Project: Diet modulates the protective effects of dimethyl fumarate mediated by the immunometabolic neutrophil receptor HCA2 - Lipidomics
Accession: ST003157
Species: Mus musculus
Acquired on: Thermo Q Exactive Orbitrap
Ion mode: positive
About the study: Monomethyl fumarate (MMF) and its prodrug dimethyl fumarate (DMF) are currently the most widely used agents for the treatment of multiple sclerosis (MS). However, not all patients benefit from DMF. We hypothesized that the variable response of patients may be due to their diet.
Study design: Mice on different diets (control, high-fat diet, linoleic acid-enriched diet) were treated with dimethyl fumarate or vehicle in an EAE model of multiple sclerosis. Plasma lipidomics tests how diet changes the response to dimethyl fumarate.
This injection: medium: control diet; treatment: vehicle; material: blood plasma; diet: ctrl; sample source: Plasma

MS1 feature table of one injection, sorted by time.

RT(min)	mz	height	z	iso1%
19.44	1008.685	6.4e5	-	-
19.44	1239.646	5.9e5	-	-
19.44	1839.445	5.0e5	-	-
19.48	830.722	2.9e6	1	73
19.48	1926.470	2.7e6	1	161
19.48	860.731	2.6e6	-	-
19.48	1922.520	2.4e6	1	58
19.48	938.778	2.2e6	-	-
19.48	1845.489	1.8e6	-	-
19.48	982.782	1.5e6	1	96
19.48	937.779	1.4e6	-	-
19.48	835.677	8.3e5	1	54
19.48	578.520	5.9e5	-	-
19.48	383.329	2.8e5	-	-
19.53	1852.450	4.8e6	1	90
19.53	1015.712	4.1e6	1	68
19.53	1847.497	2.7e6	-	-
19.53	369.350	2.7e6	1	23
19.53	595.471	2.3e6	1	30
19.53	1745.454	1.5e6	-	-
19.53	1897.512	1.4e6	1	90
19.53	645.486	1.4e6	-	-
19.53	1900.453	1.3e6	1	158
19.53	804.705	1.0e6	1	61
19.53	1953.492	9.5e5	-	-
19.53	569.454	7.0e5	-	-
19.53	942.805	6.8e5	-	-
19.53	673.517	4.7e5	-	-
19.58	766.690	1.4e6	-	-
19.63	911.709	4.9e6	1	72
19.63	861.693	4.1e6	1	70
19.63	887.709	4.0e6	1	53
19.63	797.661	3.4e6	1	44
19.63	521.455	3.0e6	1	41
19.63	1700.394	2.1e6	1	130
19.63	1047.817	1.2e6	-	-
19.63	706.612	1.0e6	-	-
19.63	711.567	1.0e6	-	-
19.63	1046.812	9.6e5	-	-
19.63	1764.426	9.0e5	1	112
19.63	1814.438	8.7e5	1	153
19.63	1738.412	7.3e5	-	-
19.63	740.674	5.9e5	-	-
19.63	559.470	5.4e5	-	-
19.67	792.706	1.2e7	1	50
19.67	941.697	8.6e6	1	66
19.67	1002.756	8.2e6	1	45
19.67	624.505	7.2e6	-	-
19.67	1726.409	6.1e6	1	113
19.67	962.791	5.9e6	-	-
19.67	937.724	4.9e6	1	69
19.67	1129.685	1.6e6	1	61
19.67	965.798	8.0e5	-	-
19.72	1879.473	5.6e6	-	-
19.72	1676.396	4.6e6	1	107
19.72	865.666	2.7e6	1	40
19.72	545.455	2.1e6	-	-
19.72	1671.442	2.0e6	1	142
19.76	1702.411	1.1e7	1	104
19.76	1747.472	1.0e7	1	108
19.76	1802.436	8.3e6	1	122
19.76	827.712	7.3e6	1	69
19.76	1697.457	7.1e6	1	140
19.76	1797.488	6.9e6	1	141
19.76	621.487	6.4e6	1	58
19.76	1874.521	5.2e6	-	-
19.76	991.714	4.0e6	1	67
19.76	1848.510	3.7e6	-	-
19.76	958.785	3.6e6	1	81
19.76	1012.808	3.0e6	-	-
19.76	1721.457	2.8e6	1	118
19.76	971.683	2.7e6	-	-
19.76	918.809	1.7e6	-	-
19.76	1924.531	1.0e6	-	-
19.81	891.681	6.7e6	1	53
19.81	912.777	4.6e6	-	-
19.81	892.794	1.4e6	-	-
19.81	1048.826	1.3e6	-	-
19.90	549.487	1.0e7	-	-
19.90	917.696	8.9e6	-	-
19.90	571.471	8.0e6	1	38
19.90	897.699	7.6e6	-	-
19.90	938.792	7.3e6	-	-
19.90	969.713	5.1e6	-	-
19.90	888.765	4.4e6	-	-
19.90	914.777	4.2e6	1	67
19.90	1758.453	3.0e6	-	-
19.90	940.796	2.2e6	1	63
19.94	650.522	6.1e6	-	-
19.94	984.798	2.3e6	-	-
19.99	1875.535	6.9e6	1	137
19.99	1880.483	6.6e6	1	119
19.99	988.808	4.9e6	-	-
19.99	871.845	4.6e6	-	-
19.99	1019.727	4.2e6	1	62
19.99	994.717	2.7e6	-	-
19.99	1902.551	1.7e6	-	-
20.03	1828.450	1.1e7	1	155
20.03	962.793	5.7e6	1	69
20.03	806.722	3.6e6	1	69
20.03	968.717	3.4e6	-	-
20.03	1907.506	1.5e6	-	-
20.03	1766.437	1.4e6	-	-
20.08	561.487	7.1e6	-	-
20.08	587.502	5.8e6	1	33
20.08	1767.448	3.2e6	1	128
20.08	1788.504	2.9e6	1	65
20.08	1762.491	2.4e6	1	141
20.08	1792.449	2.3e6	1	143
20.08	1716.425	2.0e6	-	-
20.12	889.724	1.1e7	1	62
20.12	978.759	1.1e7	-	-
20.12	1738.492	3.3e6	-	-
20.12	1742.443	3.2e6	1	131
20.12	1075.913	3.1e6	1	70
20.12	1049.896	2.5e6	-	-
20.12	841.726	2.5e6	-	-
20.12	837.692	2.2e6	-	-
20.12	914.730	1.9e6	-	-
20.17	1003.771	5.9e6	1	71
20.17	1858.498	5.5e6	1	100
20.17	995.729	3.9e6	-	-
20.17	1878.551	3.5e6	-	-
20.17	939.739	3.3e6	-	-
20.17	1883.503	3.2e6	1	65
20.17	965.811	2.9e6	-	-
20.22	825.694	1.2e7	1	51
20.22	943.709	6.4e6	-	-
20.22	521.456	5.3e6	-	-
20.22	768.708	2.6e6	-	-
20.22	563.502	1.7e6	-	-
20.22	652.537	1.6e6	-	-
20.26	960.800	9.8e6	1	62
20.26	523.472	7.5e6	-	-
20.30	979.768	9.5e6	1	73
20.30	1705.507	6.9e6	-	-
20.35	837.734	3.9e6	-	-
20.39	899.881	1.1e7	-	-
20.39	914.796	1.0e7	1	38
20.39	940.810	8.5e6	1	39
20.39	874.866	5.8e6	-	-
20.44	1853.553	8.2e6	1	120
20.44	893.701	4.2e6	-	-
20.44	1880.567	4.1e6	1	85
20.47	1834.500	1.1e7	1	119
20.47	808.740	6.0e6	1	55
20.47	1690.493	2.8e6	-	-
20.51	1860.515	6.5e6	1	106
20.51	1792.540	5.3e6	1	143
20.51	1722.471	5.1e6	-	-
20.51	989.830	2.9e6	-	-
20.56	563.503	1.2e7	-	-
20.56	1767.535	1.1e7	1	116
20.56	561.487	1.1e7	-	-
20.56	1772.488	8.0e6	1	124
20.56	1748.483	7.4e6	-	-
20.56	653.550	3.5e6	-	-
20.56	537.488	3.0e6	-	-
20.61	1743.528	1.0e7	-	-
20.61	1863.538	7.3e6	-	-
20.61	965.825	5.5e6	1	92
20.61	1051.913	4.7e6	1	98
20.61	590.522	3.9e6	-	-
20.61	919.711	3.4e6	1	73
20.61	971.728	3.3e6	-	-
20.65	962.816	1.1e7	1	72
20.65	939.821	8.6e6	-	-
20.65	981.787	6.1e6	-	-
20.70	796.737	8.5e6	-	-
20.70	1682.516	5.4e6	-	-
20.70	339.289	2.3e6	-	-
20.75	606.544	2.4e6	-	-
20.79	916.811	1.1e7	1	42
20.79	882.747	8.4e6	-	-
20.79	839.746	6.4e6	-	-
20.79	895.716	4.2e6	1	65
20.83	947.727	3.4e6	-	-
20.87	1002.846	1.1e7	1	54
20.87	1835.594	6.8e6	1	121
20.92	1747.562	1.2e7	-	-
20.92	1771.569	1.1e7	-	-
20.92	1773.579	6.8e6	-	-
20.92	964.834	5.7e6	1	66
20.92	1797.580	5.5e6	-	-
20.92	537.487	5.4e6	-	-
20.96	591.534	1.2e7	1	33
20.96	1004.863	1.0e7	1	69
20.96	983.802	7.6e6	-	-
20.96	1065.934	3.0e6	-	-
21.01	1812.604	1.1e7	-	-
21.01	702.619	3.2e6	-	-
21.01	967.847	3.0e6	-	-
21.05	876.942	8.0e6	-	-
21.05	1748.567	5.8e6	1	65
21.05	1723.558	2.9e6	-	-
21.05	966.844	2.2e6	-	-
21.09	1547.369	8.1e6	-	-
21.09	878.897	7.7e6	-	-
21.09	1079.946	5.1e6	1	61
21.09	881.812	2.7e6	-	-
21.09	847.759	1.4e6	-	-
21.13	1814.618	1.2e7	1	78
21.13	1361.186	8.2e6	-	-
21.13	897.734	3.6e6	1	64
21.13	829.727	3.5e6	-	-
21.18	1524.374	9.2e6	1	48
21.18	1529.330	8.0e6	-	-
21.18	1581.356	5.4e6	-	-
21.18	669.558	4.8e6	-	-
21.18	911.803	4.2e6	-	-
21.22	617.549	4.7e6	1	39
21.22	985.820	2.1e6	-	-
21.26	287.273	1.0e7	-	-
21.26	1347.182	7.7e6	-	-
21.26	259.242	5.9e6	-	-
21.26	565.518	4.7e6	-	-
21.26	869.759	4.5e6	1	71
21.26	299.273	2.6e6	-	-
21.26	271.242	1.5e6	-	-
21.31	2040.734	1.2e7	1	162
21.31	742.649	1.1e7	1	54
21.31	1351.204	1.1e7	1	95
21.31	921.789	5.5e6	-	-
21.31	1325.193	3.9e6	-	-
21.31	960.804	2.9e6	-	-
21.31	843.742	2.1e6	-	-
21.36	1577.418	1.1e7	-	-
21.36	721.589	9.8e6	1	56
21.36	886.822	6.3e6	-	-
21.36	860.807	5.6e6	1	61
21.36	968.864	4.7e6	1	83
21.36	1006.878	3.5e6	1	67
21.36	678.619	3.2e6	-	-
21.36	879.742	2.4e6	-	-
21.36	1177.010	1.7e6	-	-
21.40	1327.202	1.1e7	1	96
21.40	961.819	6.8e6	-	-
21.40	945.859	5.6e6	-	-
21.40	912.838	1.6e6	-	-
21.40	947.866	1.6e6	-	-
21.45	982.878	1.0e7	-	-
21.45	645.558	5.4e6	-	-
21.45	1987.781	3.6e6	1	113
21.45	663.454	1.2e6	-	-
21.45	830.798	8.1e5	-	-
21.50	2612.373	8.6e6	1	203
21.50	257.226	5.9e6	-	-
21.50	328.797	5.7e6	-	-
21.50	329.047	5.0e6	-	-
21.50	1314.995	4.6e6	-	-
21.50	2015.814	3.5e6	1	92
21.50	370.374	3.2e6	-	-
21.50	285.257	2.4e6	-	-
21.50	1373.197	2.0e6	-	-
21.50	1302.192	1.6e6	-	-
21.50	314.291	1.5e6	-	-
21.50	1126.998	1.4e6	-	-
21.50	260.245	9.9e5	-	-
21.55	1989.797	1.1e7	1	120
21.55	287.273	9.2e6	-	-
21.55	666.543	4.3e6	-	-
21.55	2618.330	4.2e6	1	119
21.55	1153.007	3.1e6	1	58
21.55	301.288	1.4e6	-	-
21.55	367.336	1.3e6	-	-
21.59	893.836	1.2e7	-	-
21.59	866.817	1.1e7	1	59
21.59	698.592	1.0e7	-	-
21.59	1346.168	7.7e6	1	102
21.59	836.805	4.2e6	-	-
21.59	923.803	3.6e6	-	-
21.59	563.540	3.4e6	-	-
21.59	949.816	2.4e6	-	-
21.59	925.807	2.4e6	-	-
21.59	1994.749	2.3e6	1	154
21.59	856.812	1.4e6	-	-
21.59	1032.896	1.1e6	-	-
21.64	1356.236	1.2e7	-	-
21.64	1031.951	9.0e6	1	77
21.64	1980.816	8.9e6	-	-
21.64	888.838	8.8e6	-	-
21.64	1951.786	7.5e6	1	145
21.64	565.555	7.4e6	1	51
21.64	589.555	6.4e6	1	48
21.64	537.524	3.7e6	-	-
21.68	1348.185	1.1e7	1	102
21.68	914.854	1.0e7	1	64
21.68	1308.160	8.5e6	1	103
21.68	607.566	6.0e6	1	43
21.68	1279.202	6.0e6	1	53
21.68	867.778	5.6e6	1	57
21.68	654.619	5.4e6	1	51
21.68	744.665	5.1e6	-	-
21.68	633.582	4.8e6	-	-
21.68	938.856	4.7e6	1	87
21.68	1993.829	4.3e6	-	-
21.68	706.649	4.2e6	-	-
21.68	964.873	3.1e6	-	-
21.68	893.793	2.9e6	1	58
21.68	1008.896	2.7e6	1	88
21.68	1927.782	2.2e6	-	-
21.68	897.828	1.6e6	1	77
21.68	659.598	1.4e6	1	46
21.68	1081.959	1.1e6	-	-
21.68	877.731	7.3e5	-	-
21.68	372.371	7.2e5	-	-
21.73	963.835	7.8e6	1	48
21.73	885.788	7.0e6	-	-
21.73	1155.026	5.6e6	1	65
21.73	1129.011	4.6e6	1	88
21.73	1010.910	3.0e6	-	-
21.73	919.809	2.7e6	1	58
21.73	1045.967	2.7e6	1	88
21.73	1181.043	2.4e6	1	88
21.73	996.893	2.1e6	1	54
21.73	1942.804	1.5e6	-	-
21.73	990.890	1.5e6	-	-
21.73	1383.262	1.1e6	-	-
21.73	615.571	7.9e5	-	-
21.78	940.869	5.3e6	1	58
21.78	989.850	3.2e6	-	-
21.78	1968.820	2.2e6	-	-
21.78	987.904	1.7e6	-	-
21.78	635.597	1.3e6	-	-
21.83	920.863	1.0e7	1	63
21.83	1316.296	9.0e6	1	86
21.83	894.848	8.5e6	1	42
21.83	858.828	2.4e6	-	-
21.83	832.811	2.1e6	-	-
21.83	643.601	1.8e6	-	-
21.83	951.832	1.7e6	1	67
21.83	977.847	1.3e6	-	-
21.83	621.581	7.8e5	-	-
21.87	674.671	9.3e6	-	-
21.87	972.894	8.8e6	1	74
21.87	864.837	6.2e6	1	65
21.87	287.273	5.8e6	-	-
21.87	591.571	5.8e6	1	47
21.87	651.607	4.5e6	1	41
21.87	313.288	3.0e6	-	-
21.87	1503.263	1.8e6	-	-
21.87	679.627	1.7e6	-	-
21.87	869.794	1.5e6	-	-
21.87	1529.264	1.3e6	-	-
21.92	617.586	8.1e6	1	44
21.92	1299.256	8.0e6	-	-
21.92	993.939	7.3e6	-	-
21.92	895.809	5.0e6	1	60
21.92	942.885	4.3e6	1	60
21.92	738.698	2.9e6	-	-
21.92	1964.876	2.8e6	-	-
21.92	998.911	2.5e6	1	70
21.92	921.824	2.4e6	1	77
21.92	968.845	1.1e6	-	-
21.92	661.613	9.3e5	-	-
21.92	256.300	4.7e5	-	-
21.97	1341.293	9.9e6	1	45
21.97	1929.795	6.5e6	1	141
21.97	647.574	5.1e6	1	52
21.97	1033.967	4.5e6	1	77
21.97	1157.043	3.2e6	1	99
21.97	966.886	2.7e6	1	82
21.97	1183.055	1.7e6	1	79
21.97	1131.024	1.6e6	-	-
21.97	846.827	1.6e6	-	-
21.97	992.901	1.4e6	-	-
22.01	682.649	1.0e7	1	55
22.01	1312.190	9.5e6	1	98
22.01	1936.767	7.5e6	1	148
22.01	1338.204	4.7e6	1	103
22.01	1964.783	4.4e6	1	57
22.01	687.604	4.2e6	1	56
22.01	1292.212	3.9e6	-	-
22.01	1315.284	3.5e6	-	-
22.01	965.852	3.5e6	1	51
22.01	1505.270	3.4e6	1	101
22.01	1265.198	3.2e6	-	-
22.01	1290.209	2.9e6	-	-
22.01	1976.782	2.6e6	-	-
22.01	939.835	2.2e6	1	55
22.01	878.855	1.9e6	-	-
22.01	1986.861	1.5e6	-	-
22.01	930.886	1.4e6	1	56
22.01	1990.807	1.1e6	1	95
22.06	1286.177	6.0e6	-	-
22.06	1911.761	5.8e6	1	84
22.06	397.383	5.7e6	-	-
22.06	1348.267	5.5e6	1	57
22.06	1012.927	4.3e6	1	64
22.06	1952.784	3.2e6	1	51
22.06	968.900	2.8e6	1	73
22.06	1288.185	2.8e6	1	47
22.06	904.871	2.5e6	1	65
22.06	1479.255	2.5e6	1	107
22.06	656.634	2.2e6	-	-
22.06	1978.802	1.9e6	1	62
22.06	1361.279	1.8e6	-	-
22.06	1352.217	1.8e6	1	108
22.06	1531.287	1.8e6	1	100
22.06	579.571	1.6e6	-	-
